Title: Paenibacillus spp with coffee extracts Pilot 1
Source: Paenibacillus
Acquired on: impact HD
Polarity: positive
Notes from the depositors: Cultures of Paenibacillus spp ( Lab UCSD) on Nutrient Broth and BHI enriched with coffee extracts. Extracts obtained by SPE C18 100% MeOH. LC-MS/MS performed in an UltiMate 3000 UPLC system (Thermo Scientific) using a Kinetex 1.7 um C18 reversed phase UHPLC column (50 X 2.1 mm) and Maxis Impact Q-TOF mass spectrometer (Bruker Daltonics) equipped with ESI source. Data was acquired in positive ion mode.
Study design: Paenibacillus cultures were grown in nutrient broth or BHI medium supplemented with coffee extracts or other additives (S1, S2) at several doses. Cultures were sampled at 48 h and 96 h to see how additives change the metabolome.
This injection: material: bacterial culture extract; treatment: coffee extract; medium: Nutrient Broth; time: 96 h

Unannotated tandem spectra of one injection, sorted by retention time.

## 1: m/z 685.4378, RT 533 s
- dominant [50-100%]: 685.437
- trace [0-4%]: 186.970

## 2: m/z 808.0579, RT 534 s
- dominant [50-100%]: 808.055
- major [15-50%]: 796.802	797.063
- minor [4-15%]: 409.261	525.343	724.250	728.507	757.523	758.020	761.021	764.279	764.530	771.518	786.537	793.147	793.354	796.552	797.305	797.552	804.312	804.559	804.757

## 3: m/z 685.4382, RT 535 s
- dominant [50-100%]: 685.438
- trace [0-4%]: 519.260

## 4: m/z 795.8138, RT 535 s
- dominant [50-100%]: 738.510	753.269	753.520	793.144	793.349	793.550
- major [15-50%]: 473.978	496.328	512.670	513.009	525.348	583.400	738.759	739.007	749.770	753.019	753.772	775.289	782.039	792.752	792.950	793.791

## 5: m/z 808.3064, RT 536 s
- dominant [50-100%]: 808.305
- major [15-50%]: 724.497	796.549	796.804	797.058
- minor [4-15%]: 435.281	525.345	532.020	554.372	612.417	641.438	670.464	724.252	738.510	738.759	749.763	760.777	761.022	786.536	793.349	797.302	804.549

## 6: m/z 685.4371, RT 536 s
- dominant [50-100%]: 685.437
- trace [0-4%]: 519.259

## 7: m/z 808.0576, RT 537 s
- dominant [50-100%]: 808.055
- major [15-50%]: 739.007	786.293	796.552	796.801	797.052	797.302
- minor [4-15%]: 438.279	473.978	551.368	554.364	583.394	724.498	725.001	760.761	761.025	764.519	764.777	786.542	792.937	804.545	804.762

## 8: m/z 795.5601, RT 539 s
- dominant [50-100%]: 749.766	753.012	753.272	753.523	753.773	793.149	793.347
- major [15-50%]: 380.233	438.282	493.322	525.345	612.413	641.436	738.503	750.018	750.268	754.020	775.282	782.537	792.743	792.949	793.547

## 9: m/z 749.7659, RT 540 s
- dominant [50-100%]: 685.439	749.765
- major [15-50%]: 746.506	746.713
- minor [4-15%]: 88.072	409.754	438.275	519.252	525.349	532.355	583.891	612.907	641.440	641.939	686.459	735.495	738.759	739.007	746.922	747.111	747.319	747.906

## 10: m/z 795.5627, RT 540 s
- dominant [50-100%]: 749.763	753.014	753.271	753.519	793.151
- major [15-50%]: 409.257	438.281	473.973	496.324	724.244	738.756	739.007	750.018	750.276	753.777	782.289	791.737	792.742	792.945	793.344	793.550	793.751

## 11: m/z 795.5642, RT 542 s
- dominant [50-100%]: 739.005	753.018	753.271	753.518	793.148
- major [15-50%]: 532.352	641.440	724.244	728.499	738.506	738.757	749.518	749.762	750.013	750.258	753.773	775.292	782.298	782.543	792.950	793.548	793.781

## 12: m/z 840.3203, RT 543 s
- dominant [50-100%]: 796.553	796.801	797.050	797.300	797.555
- major [15-50%]: 797.805	822.819	825.824	826.072	826.576	836.833	837.078	837.339	837.576
- minor [4-15%]: 686.440	798.052	822.066	822.317	822.568	823.066	825.570	836.569
